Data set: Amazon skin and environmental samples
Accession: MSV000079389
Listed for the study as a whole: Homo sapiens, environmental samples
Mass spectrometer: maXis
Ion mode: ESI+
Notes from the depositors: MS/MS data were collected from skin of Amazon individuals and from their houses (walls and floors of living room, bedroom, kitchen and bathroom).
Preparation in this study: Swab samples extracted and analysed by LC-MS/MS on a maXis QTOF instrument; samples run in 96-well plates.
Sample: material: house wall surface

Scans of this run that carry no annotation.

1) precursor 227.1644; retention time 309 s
mz: 85.101, 97.064, 99.081, 107.086, 109.105, 111.086, 125.093, 127.112, 130.123, 151.110, 163.148, 167.138, 175.153, 191.146, 206.097, 209.118, 209.153, 227.167
rel_int: 34, 35, 61, 66, 68, 39, 60, 35, 40, 54, 36, 40, 64, 37, 41, 56, 100, 55

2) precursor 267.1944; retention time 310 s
mz: 99.044, 109.065, 123.076, 125.096, 153.091, 161.138, 183.141, 193.128, 194.105, 207.134, 209.112, 221.150, 240.157, 249.146, 249.183, 250.185, 251.200, 267.193
rel_int: 44, 38, 30, 41, 28, 33, 31, 28, 27, 35, 29, 40, 28, 35, 79, 44, 46, 100

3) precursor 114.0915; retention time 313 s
mz: 94.503, 114.091
rel_int: 5, 100

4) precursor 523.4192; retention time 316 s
mz: 125.093, 133.092, 135.116, 145.122, 146.128, 151.113, 155.106, 175.119, 183.097, 209.112, 293.207, 445.313, 487.296, 505.351, 508.375, 520.340, 521.317, 523.422
rel_int: 9, 7, 7, 100, 17, 10, 7, 8, 7, 8, 7, 58, 7, 11, 10, 7, 13, 10

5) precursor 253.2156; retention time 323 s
mz: 84.087, 99.080, 109.102, 121.102, 131.084, 137.134, 169.092, 180.151, 195.111, 207.137, 207.172, 207.208, 217.195, 235.125, 237.138, 237.189, 242.083, 253.213
rel_int: 57, 100, 93, 86, 59, 86, 60, 66, 63, 81, 76, 86, 96, 81, 71, 86, 77, 83

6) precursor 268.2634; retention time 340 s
mz: 83.085, 95.085, 125.065, 129.056, 151.118, 155.070, 155.142, 167.149, 175.151, 183.101, 194.083, 205.197, 245.143, 249.150, 249.187, 251.201, 252.203, 268.264
rel_int: 6, 10, 7, 7, 8, 13, 9, 6, 6, 6, 7, 9, 6, 9, 6, 13, 12, 100

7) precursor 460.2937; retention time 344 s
mz: 89.061, 133.087, 173.133, 195.123, 257.246, 319.284, 363.311, 364.316, 365.315, 380.335, 381.340, 385.307, 441.352, 443.274, 444.309, 445.332, 458.174
rel_int: 5, 12, 3, 12, 3, 11, 100, 22, 6, 17, 3, 4, 5, 4, 3, 3, 4

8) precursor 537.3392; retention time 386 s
mz: 83.089, 93.071, 157.087, 171.101, 205.120, 208.186, 221.136, 232.132, 261.120, 271.226, 275.199, 276.206, 399.307, 465.246, 519.363, 534.370, 535.363, 537.338
rel_int: 3, 4, 3, 4, 3, 3, 3, 3, 3, 3, 3, 3, 4, 3, 4, 5, 3, 100

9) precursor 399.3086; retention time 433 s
mz: 141.088, 151.114, 161.131, 175.148, 191.177, 199.078, 253.254, 299.161, 352.357, 353.367, 361.304, 365.316, 379.333, 381.333, 383.295, 397.348, 397.413, 399.309
rel_int: 3, 2, 2, 3, 2, 4, 2, 5, 4, 3, 2, 2, 2, 2, 2, 3, 3, 100

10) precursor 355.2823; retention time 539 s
mz: 135.117, 163.148, 169.049, 169.080, 177.117, 199.164, 212.076, 216.085, 217.021, 226.120, 227.131, 314.318, 315.274, 326.190, 353.258, 353.356, 353.386, 355.282
rel_int: 1, 2, 2, 1, 1, 1, 1, 2, 1, 2, 3, 1, 1, 1, 3, 2, 1, 100

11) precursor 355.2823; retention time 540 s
mz: 85.100, 89.060, 99.044, 109.067, 151.148, 169.191, 186.188, 195.248, 235.201, 242.257, 284.298, 294.144, 313.319, 338.341, 353.181, 353.217, 353.355, 355.283
rel_int: 2, 2, 2, 2, 2, 2, 2, 2, 2, 2, 3, 2, 2, 3, 3, 2, 2, 100

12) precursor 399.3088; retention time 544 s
mz: 81.070, 97.103, 136.118, 160.120, 174.129, 187.166, 199.074, 215.177, 296.293, 310.096, 344.297, 359.191, 396.462, 397.264, 397.352, 397.385, 397.456, 399.309
rel_int: 2, 4, 2, 2, 2, 2, 4, 3, 3, 2, 2, 2, 3, 2, 2, 4, 4, 100
